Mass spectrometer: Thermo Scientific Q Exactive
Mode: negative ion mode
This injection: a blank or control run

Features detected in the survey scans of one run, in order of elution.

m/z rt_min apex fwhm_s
84.028 6.35 2.6e4 4
147.028 6.35 2.2e4 3
95.013 6.36 3.3e4 4
186.158 6.36 2.1e4 4
147.068 6.36 2.4e4 7
119.061 6.37 3.9e4 2
183.037 6.37 2.3e4 3
106.049 6.38 2.7e4 20
158.046 6.38 2.2e4 15
160.949 6.38 2.5e4 15
117.004 6.40 7.6e4 5
125.061 6.40 2.6e4 5
118.993 6.40 2.5e4 143
220.179 6.40 2.3e4 4
121.041 6.41 2.3e4 4
227.005 6.41 2.3e4 10
182.093 6.41 2.2e4 9
145.051 6.41 5.3e4 26
119.061 6.41 4.8e4 6
272.922 6.41 2.7e4 33
115.999 6.41 2.3e4 15
211.882 6.41 2.2e4 16
143.035 6.42 2.6e4 29
138.031 6.42 2.4e4 12
108.022 6.42 2.3e4 3
126.936 6.44 2.2e4 5
222.098 6.44 3.5e4 169
169.051 6.44 2.5e4 44
195.060 6.44 2.3e4 8
174.955 6.44 2.1e4 3
117.004 6.45 8.0e4 5
178.963 6.45 7.9e4 130
289.891 6.45 2.7e4 63
125.097 6.45 2.2e4 5
156.955 6.47 3.7e4 98
292.053 6.47 3.1e4 121
301.051 6.47 2.3e4 4
331.876 6.47 2.3e4 3
164.046 6.47 2.2e4 8
206.163 6.47 5.2e4 58
257.240 6.47 2.7e4 46
268.904 6.48 2.9e4 62
163.040 6.48 2.8e4 11
391.287 6.48 2.4e4 4
268.094 6.48 2.3e4 12
157.062 6.49 3.3e4 15
119.077 6.49 2.5e4 10
108.022 6.49 2.3e4 3
139.007 6.49 2.2e4 23
147.023 6.49 2.7e4 14
297.243 6.50 7.1e4 54
221.154 6.50 3.0e4 49
113.989 6.50 3.4e4 203
141.031 6.50 3.3e4 81
209.949 6.50 2.4e4 35
108.021 6.50 2.2e4 3
356.171 6.51 2.7e4 32
112.947 6.51 2.6e4 3
114.056 6.51 2.4e4 8
109.030 6.51 2.3e4 17
158.970 6.51 2.2e4 5
117.004 6.52 8.0e4 3
85.004 6.52 3.2e4 216
214.189 6.52 2.9e4 2
211.882 6.52 2.2e4 4
188.032 6.52 2.1e4 8
95.013 6.52 3.0e4 4
289.902 6.52 2.6e4 34
174.955 6.52 2.2e4 7
203.155 6.53 2.7e4 28
121.052 6.53 2.4e4 4
132.057 6.53 1.3e5 46
84.028 6.53 2.9e4 11
213.964 6.54 2.2e4 3
77.969 6.55 2.6e4 5
299.201 6.56 2.6e4 28
271.228 6.56 3.8e4 37
337.908 6.56 3.2e4 52
99.926 6.56 2.2e4 10
283.932 6.56 2.2e4 8
310.889 6.57 3.0e4 66
183.139 6.57 2.7e4 23
106.049 6.57 2.5e4 24
124.984 6.58 8.0e4 146
137.987 6.58 2.2e4 7
117.004 6.58 8.0e4 2
118.030 6.59 9.3e4 91
269.212 6.59 6.8e4 57
130.992 6.59 2.3e4 13
169.051 6.59 2.1e4 7
177.092 6.60 3.4e4 187
183.037 6.60 2.5e4 9
285.271 6.60 2.2e4 8
117.004 6.61 7.8e4 2
140.047 6.61 3.0e4 17
252.930 6.61 1.1e5 85
119.025 6.61 2.3e4 15
126.031 6.61 2.2e4 21
170.028 6.61 2.1e4 9
256.086 6.62 4.1e4 80
117.004 6.62 7.5e4 1
139.023 6.62 3.6e4 173
121.039 6.62 2.6e4 22
149.045 6.62 2.5e4 8
210.052 6.62 2.2e4 3
167.071 6.62 2.2e4 3
228.045 6.64 6.3e4 56
265.181 6.64 2.4e4 40
154.062 6.64 2.3e4 2
186.958 6.64 8.8e4 90
188.905 6.64 5.6e4 112
94.951 6.64 4.3e4 4
153.031 6.65 2.2e4 11
140.978 6.66 2.2e4 4
253.144 6.67 3.2e4 49
283.191 6.67 2.1e4 5
150.067 6.67 4.8e4 42
265.904 6.67 4.6e4 178
289.025 6.67 3.0e4 44
158.989 6.67 2.5e4 42
82.030 6.68 1.6e5 171
162.940 6.68 3.6e4 98
358.894 6.68 2.9e4 21
150.020 6.68 2.1e4 5
231.943 6.68 8.5e4 87
117.004 6.68 7.8e4 5
236.105 6.68 3.1e4 26
219.150 6.68 2.7e4 152
281.150 6.69 4.4e4 65
299.259 6.69 2.9e4 28
277.144 6.70 2.8e4 93
109.030 6.70 2.3e4 4
146.909 6.70 2.7e4 33
108.021 6.70 2.3e4 4
144.057 6.71 2.4e4 12
257.053 6.71 7.7e4 64
169.123 6.72 3.3e4 107
120.046 6.72 2.9e4 78
197.082 6.72 2.6e4 9
127.026 6.72 2.2e4 7
119.061 6.73 4.5e4 16
241.181 6.73 2.5e4 45
174.955 6.73 2.5e4 8
211.882 6.73 2.3e4 9
271.936 6.73 2.4e4 29
82.049 6.74 2.4e4 11
152.046 6.74 2.2e4 20
182.093 6.74 2.2e4 16
183.037 6.74 2.2e4 7
346.260 6.75 7.3e4 40
164.046 6.75 2.4e4 18
130.957 6.75 2.2e4 3
84.028 6.76 2.6e4 10
121.040 6.76 2.8e4 5
77.969 6.76 2.2e4 5
227.165 6.77 4.7e4 36
138.067 6.78 6.0e4 8
145.051 6.78 4.6e4 3
115.051 6.78 3.4e4 162
190.072 6.78 2.4e4 14
313.238 6.78 3.0e4 21
147.023 6.79 2.6e4 14
195.060 6.79 2.4e4 22
291.040 6.79 6.2e4 58
137.967 6.79 2.7e4 10
148.970 6.80 4.3e4 151
163.040 6.80 2.8e4 18
179.071 6.80 2.7e4 33
199.134 6.81 7.4e4 28
213.149 6.81 6.0e4 27
316.921 6.81 3.4e4 78
109.016 6.81 3.1e4 93
137.010 6.81 2.4e4 2
130.992 6.81 2.3e4 12
429.234 6.81 2.3e4 4
143.035 6.81 2.6e4 14
99.926 6.81 2.3e4 6
167.065 6.82 3.3e4 69
117.004 6.82 7.8e4 3
225.045 6.82 3.3e4 145
197.020 6.82 3.0e4 173
197.097 6.82 2.2e4 4
244.906 6.82 2.2e4 7
135.895 6.82 2.1e4 12
165.056 6.83 1.1e5 16
391.287 6.83 2.8e4 26
338.041 6.83 2.6e4 17
241.046 6.84 8.1e4 46
119.061 6.84 4.0e4 16
229.181 6.84 2.3e4 11
160.015 6.84 2.3e4 14
157.989 6.84 3.1e4 115
234.158 6.84 2.5e4 86
219.175 6.85 1.1e5 170
159.103 6.85 8.0e4 28
194.082 6.85 5.5e4 68
138.031 6.85 2.5e4 17
347.038 6.86 5.9e4 26
157.062 6.86 3.0e4 29
121.072 6.86 2.5e4 26
203.155 6.86 2.4e4 6
152.046 6.86 2.2e4 9
429.234 6.87 2.8e4 2
313.078 6.87 2.2e4 5
117.004 6.87 7.3e4 3
177.103 6.87 3.1e4 162
122.025 6.88 1.3e5 326
185.118 6.88 1.0e5 21
215.165 6.88 5.3e4 10
316.036 6.88 5.0e4 68
211.097 6.88 2.9e4 20
150.020 6.88 2.6e4 9
267.079 6.88 2.1e4 3
235.181 6.88 1.2e5 20
301.051 6.88 5.4e4 13
315.254 6.88 3.5e4 37
163.015 6.88 2.5e4 13
227.005 6.88 2.1e4 4
257.176 6.89 2.3e4 9
88.048 6.90 4.9e4 204
120.987 6.90 2.6e4 29
144.057 6.90 2.1e4 5
164.046 6.90 2.1e4 3
119.025 6.91 2.7e4 18
114.934 6.92 2.3e4 12
241.144 6.92 2.1e4 7
170.082 6.93 8.8e4 12
253.129 6.93 3.9e4 46
186.077 6.93 3.4e4 111
287.222 6.93 2.7e4 6
200.050 6.93 1.7e5 29
131.071 6.93 1.6e5 18
206.009 6.93 2.7e4 4
158.989 6.93 2.4e4 8
197.057 6.94 7.9e4 17
350.059 6.94 6.2e4 7
215.092 6.94 3.5e4 15
210.052 6.94 2.8e4 20
138.031 6.94 2.3e4 4
95.012 6.94 3.2e4 7
150.056 6.94 2.7e4 12
136.026 6.95 1.2e5 15
260.034 6.95 7.2e4 8
287.063 6.95 6.2e4 9
205.054 6.95 4.1e4 9
201.113 6.95 4.0e4 35
175.097 6.95 3.3e4 7
268.049 6.95 3.2e4 10
323.117 6.95 2.9e4 8
207.069 6.95 2.9e4 7
309.192 6.95 2.5e4 4
183.139 6.95 2.2e4 3
263.045 6.96 7.5e4 16
201.149 6.96 5.1e4 8
213.113 6.96 3.3e4 12
101.008 6.96 3.2e4 6
350.041 6.96 2.8e4 3
329.233 6.96 2.6e4 4
213.077 6.96 2.3e4 3
229.108 6.96 2.2e4 6
138.013 6.96 2.2e4 5
187.134 6.96 8.4e4 9
127.015 6.96 8.3e4 10
136.040 6.96 7.6e4 20
169.062 6.96 5.3e4 23
112.947 6.96 3.9e4 14
194.998 6.96 2.9e4 4
108.022 6.96 2.5e4 17
133.066 6.96 2.3e4 4
199.097 6.97 5.8e4 15
115.999 6.97 5.7e4 10
346.046 6.97 3.8e4 3
227.129 6.97 3.8e4 13
125.097 6.97 2.8e4 25
245.139 6.97 2.8e4 5
217.144 6.97 2.5e4 7
183.102 6.97 1.2e5 9
177.040 6.97 7.5e4 17
139.015 6.97 6.1e4 10
283.051 6.97 4.7e4 4
229.144 6.97 3.8e4 17
243.179 6.97 3.1e4 3
125.061 6.97 3.0e4 38
284.125 6.97 3.0e4 3
201.077 6.97 2.9e4 7
231.160 6.97 2.9e4 5
253.075 6.97 2.4e4 4
208.083 6.97 2.4e4 36
189.077 6.97 2.3e4 5
485.092 6.98 1.6e5 4
258.055 6.98 6.5e4 8
222.052 6.98 5.3e4 4
462.087 6.98 3.4e4 3
154.026 6.98 3.2e4 7
343.212 6.98 3.2e4 4
228.160 6.98 3.1e4 4
215.129 6.98 2.7e4 13
225.999 6.98 2.7e4 5
183.066 6.98 2.5e4 12
158.046 6.98 2.2e4 92
173.118 6.99 7.3e4 12
201.088 6.99 5.5e4 5
229.156 6.99 3.2e4 4
154.062 6.99 3.2e4 10
137.987 6.99 2.9e4 22
169.051 6.99 2.7e4 37
243.123 6.99 2.7e4 12
215.061 6.99 9.1e4 6
261.134 6.99 4.1e4 6
285.207 6.99 3.8e4 23
125.024 6.99 3.1e4 18
124.004 6.99 2.3e4 9
214.029 7.00 1.0e5 8
180.078 7.00 4.1e4 20
93.009 7.00 3.9e4 14
198.966 7.00 3.5e4 64
225.071 7.00 3.1e4 4
158.082 7.00 2.9e4 17
305.039 7.00 2.6e4 4
160.040 7.00 2.6e4 3
158.970 7.00 2.5e4 41
248.034 7.00 1.6e5 9
278.056 7.00 1.4e5 6
84.020 7.00 1.1e5 10
251.037 7.00 3.6e4 3
198.892 7.00 3.4e4 66
488.092 7.00 3.2e4 5
212.068 7.00 2.6e4 5
130.015 7.00 2.4e4 11
327.057 7.01 1.3e5 8
123.902 7.01 1.2e5 1
96.960 7.01 1.2e5 9
182.988 7.01 1.1e5 164
116.973 7.01 8.6e4 18
117.004 7.01 8.0e4 6
208.935 7.01 3.1e4 6
226.047 7.01 2.9e4 5
248.895 7.01 2.9e4 10
138.067 7.01 2.9e4 9
554.346 7.01 2.7e4 2
153.031 7.01 2.6e4 8
107.017 7.01 2.6e4 17
138.031 7.01 2.4e4 27
196.994 7.02 1.1e5 215
246.898 7.02 8.0e4 18
295.085 7.02 6.2e4 8
164.978 7.02 4.9e4 24
99.022 7.02 4.9e4 19
144.066 7.02 4.5e4 20
163.025 7.02 3.8e4 21
285.126 7.02 3.2e4 5
135.895 7.02 3.0e4 8
144.975 7.02 1.6e5 137
310.046 7.02 1.6e5 6
297.155 7.02 1.3e5 27
429.234 7.02 6.7e4 8
247.050 7.02 5.3e4 5
83.036 7.02 4.0e4 7
137.027 7.02 3.9e4 208
330.032 7.02 3.7e4 7
183.012 7.02 3.6e4 8
174.955 7.02 3.0e4 35
402.359 7.02 2.8e4 3
242.103 7.02 2.6e4 9
283.028 7.02 2.5e4 5
187.061 7.02 2.4e4 10
297.101 7.02 2.1e4 3
154.947 7.03 1.3e5 199
232.924 7.03 2.9e4 26
77.969 7.03 2.4e4 14
232.975 7.03 9.5e4 2
124.004 7.03 2.7e4 3
258.921 7.03 2.3e4 17
141.070 7.04 8.7e4 5
155.064 7.04 3.9e4 49
119.077 7.04 3.3e4 32
100.010 7.04 2.4e4 89
94.951 7.05 5.5e4 5
286.890 7.05 4.1e4 23
156.067 7.05 2.3e4 6
140.978 7.05 2.2e4 5
103.004 7.06 7.5e4 16
334.896 7.06 5.8e4 93
232.979 7.06 4.6e4 55
173.957 7.06 4.1e4 197
154.940 7.06 3.9e4 57
118.970 7.07 2.5e4 35
223.002 7.07 2.2e4 38
119.061 7.07 2.2e4 23
142.012 7.08 3.0e4 44
117.004 7.09 7.0e4 6
347.038 7.09 2.3e4 4
138.971 7.09 2.2e4 31
95.010 7.09 4.8e4 21
155.063 7.10 4.2e4 66
167.983 7.10 2.5e4 12
222.937 7.11 3.1e4 42
91.030 7.11 9.5e4 4
124.004 7.11 2.8e4 4
189.077 7.11 2.3e4 8
